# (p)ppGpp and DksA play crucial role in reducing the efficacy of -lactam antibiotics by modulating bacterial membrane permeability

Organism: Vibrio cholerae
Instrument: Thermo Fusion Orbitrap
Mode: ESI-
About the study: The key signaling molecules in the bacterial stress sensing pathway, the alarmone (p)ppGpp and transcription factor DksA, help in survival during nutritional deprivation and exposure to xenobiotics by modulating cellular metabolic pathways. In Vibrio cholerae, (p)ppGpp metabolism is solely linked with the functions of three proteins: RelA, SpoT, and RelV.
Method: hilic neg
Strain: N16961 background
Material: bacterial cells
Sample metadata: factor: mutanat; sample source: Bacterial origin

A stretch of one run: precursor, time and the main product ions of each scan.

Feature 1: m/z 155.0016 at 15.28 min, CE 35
mass;int
59.014;999
76.969;23

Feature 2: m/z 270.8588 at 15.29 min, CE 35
mass;int
53.187;829
59.013;999
67.685;714
86.268;796
120.007;777
136.597;861
203.527;844
205.336;871
216.459;864
224.472;752
227.893;832

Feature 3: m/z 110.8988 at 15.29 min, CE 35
mass;int
73.089;855
86.091;904
96.056;922
99.135;895
101.080;999

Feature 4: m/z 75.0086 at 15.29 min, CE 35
mass;int
52.286;539
65.146;552
69.233;544
69.985;523
75.008;999

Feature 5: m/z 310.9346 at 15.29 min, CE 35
mass;int
59.013;999
87.871;323
97.062;328
124.973;345
136.112;350
138.972;336
152.051;422
175.057;382
183.012;422
245.747;376
256.232;384
286.075;396

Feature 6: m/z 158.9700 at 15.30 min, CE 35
mass;int
59.014;999
60.017;32
61.018;44

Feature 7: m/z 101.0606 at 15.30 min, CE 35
mass;int
50.144;679
51.767;742
52.932;714
53.337;854
54.531;715
84.544;793
98.851;999

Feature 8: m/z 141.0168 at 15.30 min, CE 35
mass;int
59.014;999

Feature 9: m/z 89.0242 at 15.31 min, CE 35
mass;int
50.013;524
57.908;563
81.997;522
89.024;999

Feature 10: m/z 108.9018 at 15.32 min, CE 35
mass;int
50.221;880
51.497;999
57.239;845
59.573;844
75.359;944
88.507;978
94.961;880
106.070;922

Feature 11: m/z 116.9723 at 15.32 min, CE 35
mass;int
50.715;303
53.334;340
59.013;999
60.476;365
62.012;338
75.008;334
95.525;330

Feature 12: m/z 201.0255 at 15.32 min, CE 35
mass;int
54.722;111
56.247;98
59.013;999
69.716;118
87.778;127
119.714;107
122.389;134
138.597;109
197.075;105

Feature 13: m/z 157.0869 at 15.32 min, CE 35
mass;int
59.014;999

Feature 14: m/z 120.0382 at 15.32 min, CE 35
mass;int
59.013;999
60.017;128

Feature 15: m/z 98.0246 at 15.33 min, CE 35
mass;int
59.196;757
60.993;953
76.117;839
78.208;803
85.093;999

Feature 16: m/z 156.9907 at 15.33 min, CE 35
mass;int
59.014;999

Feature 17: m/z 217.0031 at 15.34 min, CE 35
mass;int
59.013;999
115.123;55
172.137;50
174.992;233

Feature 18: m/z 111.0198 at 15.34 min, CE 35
mass;int
55.262;315
55.386;345
57.383;385
63.312;357
63.765;312
64.105;339
65.290;326
66.074;287
68.998;305
69.602;368
78.675;313
82.340;375
83.341;334
103.679;324
104.159;325
111.019;999

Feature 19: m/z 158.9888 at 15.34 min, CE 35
mass;int
59.013;999
60.017;45
61.018;66

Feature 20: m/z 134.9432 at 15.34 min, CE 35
mass;int
59.013;999
64.924;374
71.074;398

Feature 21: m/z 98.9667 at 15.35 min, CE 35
mass;int
51.877;265
59.013;457
60.993;999
75.655;234
83.487;273
84.165;281
85.830;311
89.583;250
90.316;268

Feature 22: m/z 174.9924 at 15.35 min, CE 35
mass;int
51.204;213
52.011;207
59.013;999
59.843;205
66.132;208
66.134;195
86.690;217
120.182;216
132.982;221

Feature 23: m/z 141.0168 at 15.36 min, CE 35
mass;int
59.013;999

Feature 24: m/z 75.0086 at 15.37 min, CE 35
mass;int
55.557;389
57.126;335
75.008;999

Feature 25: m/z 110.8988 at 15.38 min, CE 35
mass;int
51.017;907
78.079;999
86.997;955

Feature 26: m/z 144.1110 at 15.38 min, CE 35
mass;int
53.266;543
53.624;559
55.509;653
61.988;999
94.658;526

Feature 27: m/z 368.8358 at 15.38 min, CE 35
mass;int
52.035;512
115.004;598
132.946;999
143.169;558
244.784;619
319.258;657

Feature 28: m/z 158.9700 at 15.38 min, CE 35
mass;int
59.013;999
60.017;52
60.993;23
61.018;56

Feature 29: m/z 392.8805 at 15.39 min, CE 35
mass;int
59.014;999
79.018;209
81.051;184
149.983;225
150.002;289
156.991;381
198.119;202
266.768;230

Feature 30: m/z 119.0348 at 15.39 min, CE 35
mass;int
59.014;999

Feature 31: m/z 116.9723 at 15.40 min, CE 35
mass;int
59.013;999
64.974;297
73.029;404
79.995;313

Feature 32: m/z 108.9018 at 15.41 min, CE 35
mass;int
57.890;882
60.625;997
87.665;999
88.218;888

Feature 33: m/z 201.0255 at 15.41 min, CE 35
mass;int
57.898;123
59.014;999
62.089;135
86.056;149
89.907;118
124.015;115

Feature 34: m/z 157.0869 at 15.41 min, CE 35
mass;int
59.014;999

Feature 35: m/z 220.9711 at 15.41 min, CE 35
mass;int
59.013;999
76.078;426
81.681;365
87.417;475
173.543;905
185.356;397
195.981;396

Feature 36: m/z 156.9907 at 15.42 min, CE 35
mass;int
59.014;999

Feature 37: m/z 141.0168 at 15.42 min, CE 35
mass;int
59.014;999

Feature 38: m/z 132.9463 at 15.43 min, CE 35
mass;int
59.013;999
71.014;246
84.981;166
92.077;179

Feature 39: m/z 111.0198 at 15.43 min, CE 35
mass;int
53.523;337
92.880;320
101.100;358
102.793;311
111.019;999

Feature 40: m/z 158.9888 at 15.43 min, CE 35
mass;int
59.013;999
60.017;38
61.018;39

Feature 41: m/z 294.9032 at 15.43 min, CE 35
mass;int
59.014;999
144.129;111
147.097;98
151.068;104
196.230;97

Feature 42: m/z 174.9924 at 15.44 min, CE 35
mass;int
52.123;168
59.014;999
63.162;169
63.177;155
64.480;172
66.548;171
69.363;176
107.219;171
111.098;198
170.300;201
171.785;172

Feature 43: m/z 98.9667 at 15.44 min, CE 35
mass;int
55.539;243
55.563;231
57.981;235
59.013;343
60.993;999

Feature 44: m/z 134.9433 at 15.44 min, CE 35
mass;int
52.029;433
54.072;438
59.013;999
83.047;456

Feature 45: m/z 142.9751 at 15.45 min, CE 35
mass;int
57.979;30
59.014;999
59.934;30
80.916;54
111.057;35
120.008;33

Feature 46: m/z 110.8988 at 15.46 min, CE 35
mass;int
76.077;999
76.080;772

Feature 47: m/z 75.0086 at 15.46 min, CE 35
mass;int
56.934;475
60.395;467
60.419;453
63.547;424
68.808;498
72.038;485
75.008;999

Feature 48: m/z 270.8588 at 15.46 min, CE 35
mass;int
50.892;913
55.153;769
56.165;770
56.376;820
63.208;758
79.393;852
86.884;699
112.530;839
121.776;843
127.575;999
167.495;917
193.366;988
208.665;857
222.096;805

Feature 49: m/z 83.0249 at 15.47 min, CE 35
mass;int
62.864;500
83.025;999

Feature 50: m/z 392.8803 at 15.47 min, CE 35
mass;int
50.046;238
59.014;999
60.964;210
69.083;202
156.990;243
198.844;193
209.198;225
288.909;217

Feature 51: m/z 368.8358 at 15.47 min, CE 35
mass;int
53.986;716
59.013;899
125.031;682
132.946;999
194.091;793
251.119;790
